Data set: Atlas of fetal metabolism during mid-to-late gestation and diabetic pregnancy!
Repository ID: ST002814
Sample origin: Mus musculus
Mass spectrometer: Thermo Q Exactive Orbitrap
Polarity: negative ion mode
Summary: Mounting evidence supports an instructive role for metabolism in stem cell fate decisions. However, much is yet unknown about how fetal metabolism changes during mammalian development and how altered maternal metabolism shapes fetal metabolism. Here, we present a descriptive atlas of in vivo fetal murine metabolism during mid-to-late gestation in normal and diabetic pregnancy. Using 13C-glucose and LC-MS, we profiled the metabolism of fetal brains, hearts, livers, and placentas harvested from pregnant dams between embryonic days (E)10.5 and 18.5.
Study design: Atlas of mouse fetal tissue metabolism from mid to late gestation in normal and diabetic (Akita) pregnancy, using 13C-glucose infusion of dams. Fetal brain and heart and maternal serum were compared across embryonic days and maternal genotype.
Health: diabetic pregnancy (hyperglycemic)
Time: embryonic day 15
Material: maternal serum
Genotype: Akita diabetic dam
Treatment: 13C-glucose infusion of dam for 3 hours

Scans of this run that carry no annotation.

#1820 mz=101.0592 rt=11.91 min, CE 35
56.9943 = 100
101.0591 = 85
60.9916 = 58
99.0410 = 4
73.0278 = 3
58.0284 = 1
58.9983 = 1
59.0123 = 1

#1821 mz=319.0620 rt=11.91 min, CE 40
145.0966 = 100
154.9458 = 29
172.9564 = 13
145.0728 = 2
145.1419 = 2
145.0454 = 1

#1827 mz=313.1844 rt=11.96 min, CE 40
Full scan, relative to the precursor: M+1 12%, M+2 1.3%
145.0966 = 100
145.0507 = 2
145.1201 = 1

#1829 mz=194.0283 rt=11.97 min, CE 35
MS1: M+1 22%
114.0172 = 100
113.0139 = 47
176.8937 = 39
89.0140 = 31
96.9679 = 30
87.0346 = 28
96.9584 = 24
88.0106 = 20
88.0379 = 17
90.0174 = 12
194.0280 = 9
78.9575 = 8
115.0205 = 6
176.9284 = 5
112.0107 = 5
132.0278 = 5
59.0398 = 4
86.0312 = 4

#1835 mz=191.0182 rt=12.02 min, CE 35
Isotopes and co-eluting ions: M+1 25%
111.0071 = 100
87.0071 = 49
85.0279 = 33
112.0105 = 11
129.0175 = 6
191.0179 = 6
88.0105 = 3
57.0330 = 3
86.0312 = 2
111.0389 = 2
173.0079 = 1
110.9800 = 1
67.0173 = 1
87.0290 = 1

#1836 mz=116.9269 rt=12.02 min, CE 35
116.9269 = 100
99.9241 = 17
60.9916 = 8
73.0279 = 5
72.9682 = 3
59.0124 = 1
100.9243 = 1
91.0690 = 1
96.0603 = 1

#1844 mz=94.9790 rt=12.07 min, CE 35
76.9684 = 100
94.9790 = 61
77.9680 = 1
76.9483 = 1

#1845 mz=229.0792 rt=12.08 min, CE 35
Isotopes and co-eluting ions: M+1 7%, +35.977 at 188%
145.0966 = 100
181.0579 = 35
185.0890 = 20
225.0480 = 9
199.0684 = 9
229.0800 = 5
163.0469 = 5
143.0810 = 4
87.0071 = 3
165.0631 = 3
141.0650 = 3
183.0738 = 2
145.1432 = 2
145.0551 = 1
145.0456 = 1
185.0327 = 1

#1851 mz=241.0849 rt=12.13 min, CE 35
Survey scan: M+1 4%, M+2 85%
145.0965 = 100
225.0254 = 2
145.0520 = 2
162.0916 = 2

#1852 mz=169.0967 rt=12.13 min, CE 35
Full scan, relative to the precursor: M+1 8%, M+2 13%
169.0967 = 100
125.0956 = 14
87.0073 = 9
71.0124 = 8
138.1286 = 5
90.9799 = 5

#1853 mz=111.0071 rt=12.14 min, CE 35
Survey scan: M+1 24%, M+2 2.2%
111.0071 = 100
67.0173 = 37
83.0117 = 10
87.0404 = 9
52.0365 = 6

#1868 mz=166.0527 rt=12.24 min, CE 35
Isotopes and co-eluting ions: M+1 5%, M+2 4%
166.0527 = 100
79.9557 = 35
68.9942 = 14
122.9659 = 4
80.9636 = 3
140.9764 = 1
60.9915 = 1
122.0312 = 1
79.9351 = 1

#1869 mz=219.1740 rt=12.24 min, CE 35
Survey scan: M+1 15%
219.1742 = 100
96.9586 = 1

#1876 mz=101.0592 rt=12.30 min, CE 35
56.9943 = 100
101.0591 = 78
60.9916 = 56
99.0411 = 4
71.0125 = 3
73.0278 = 2
71.9557 = 1
87.8993 = 1
56.9325 = 1

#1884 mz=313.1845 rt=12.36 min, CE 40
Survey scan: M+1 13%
145.0966 = 100
116.9269 = 8
131.0809 = 6
78.9572 = 3
145.0500 = 2
241.0656 = 2
234.2408 = 2
273.7926 = 1
253.7119 = 1
154.0472 = 1
60.9919 = 1
125.8325 = 1

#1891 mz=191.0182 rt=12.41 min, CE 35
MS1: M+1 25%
111.0071 = 100
87.0071 = 47
85.0279 = 31
112.0105 = 13
129.0176 = 7
191.0182 = 7
88.0105 = 4
86.0313 = 3
57.0331 = 3
111.0394 = 2
173.0074 = 1
154.9971 = 1
110.9795 = 1
87.0295 = 1

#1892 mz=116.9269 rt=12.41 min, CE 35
116.9269 = 100
99.9241 = 19
60.9916 = 13
73.0279 = 8
72.9682 = 4
71.0482 = 1
68.0216 = 1

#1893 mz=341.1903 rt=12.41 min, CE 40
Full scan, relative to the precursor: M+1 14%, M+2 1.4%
131.0809 = 100
145.0966 = 31
173.1027 = 27
156.0760 = 7
178.0583 = 2
131.0432 = 2
114.0545 = 2
131.1015 = 2
235.0775 = 1
154.9578 = 1
245.9073 = 1
226.2835 = 1

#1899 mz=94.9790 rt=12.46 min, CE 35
76.9684 = 100
94.9789 = 64
77.9679 = 1

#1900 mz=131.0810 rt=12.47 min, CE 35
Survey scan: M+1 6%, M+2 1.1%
131.0809 = 100
88.0389 = 3
87.0437 = 2
59.0123 = 1

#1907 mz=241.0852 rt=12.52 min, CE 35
145.0965 = 100
225.0253 = 20
131.0807 = 16
80.9638 = 10
196.8501 = 9
226.7818 = 9

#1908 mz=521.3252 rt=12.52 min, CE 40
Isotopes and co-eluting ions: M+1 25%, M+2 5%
173.1028 = 100
131.0809 = 69
156.0761 = 7
131.0390 = 1
173.1606 = 1

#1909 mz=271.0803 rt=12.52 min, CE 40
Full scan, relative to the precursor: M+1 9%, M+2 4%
96.9679 = 100
78.9574 = 28
96.9921 = 2
131.0807 = 1
96.9412 = 1

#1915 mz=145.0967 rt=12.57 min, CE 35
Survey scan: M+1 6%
145.0966 = 100
56.9943 = 4
83.0486 = 1
101.0591 = 1

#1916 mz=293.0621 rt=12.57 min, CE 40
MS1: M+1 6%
96.9680 = 100
131.0810 = 86
78.9574 = 34
173.1031 = 18
96.9588 = 17
221.1525 = 16
236.1046 = 10
220.1460 = 9
156.0759 = 5
165.0793 = 4
80.9622 = 3
88.0436 = 2
79.0833 = 2

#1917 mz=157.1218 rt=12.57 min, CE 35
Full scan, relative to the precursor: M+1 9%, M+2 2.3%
157.1219 = 100
113.0590 = 8
112.0336 = 3
97.0640 = 3
62.0690 = 2

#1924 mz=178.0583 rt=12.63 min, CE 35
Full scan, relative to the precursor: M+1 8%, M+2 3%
71.0123 = 100
87.0069 = 74
72.9553 = 57
94.9915 = 52

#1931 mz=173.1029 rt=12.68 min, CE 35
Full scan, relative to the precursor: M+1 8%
131.0809 = 100
154.9458 = 6
173.1026 = 4
156.0762 = 3
132.0845 = 2
114.0547 = 2
131.0394 = 2
154.9586 = 1
131.1166 = 1

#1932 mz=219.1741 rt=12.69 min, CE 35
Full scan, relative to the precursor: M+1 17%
219.1741 = 100
219.1396 = 1
219.2192 = 1
219.0820 = 1
219.2543 = 1

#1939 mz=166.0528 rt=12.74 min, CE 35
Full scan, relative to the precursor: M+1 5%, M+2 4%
166.0527 = 100
79.9557 = 34
68.9942 = 13
122.9658 = 5
140.9767 = 3
80.9635 = 2
122.0311 = 2
60.9915 = 1
56.9941 = 1
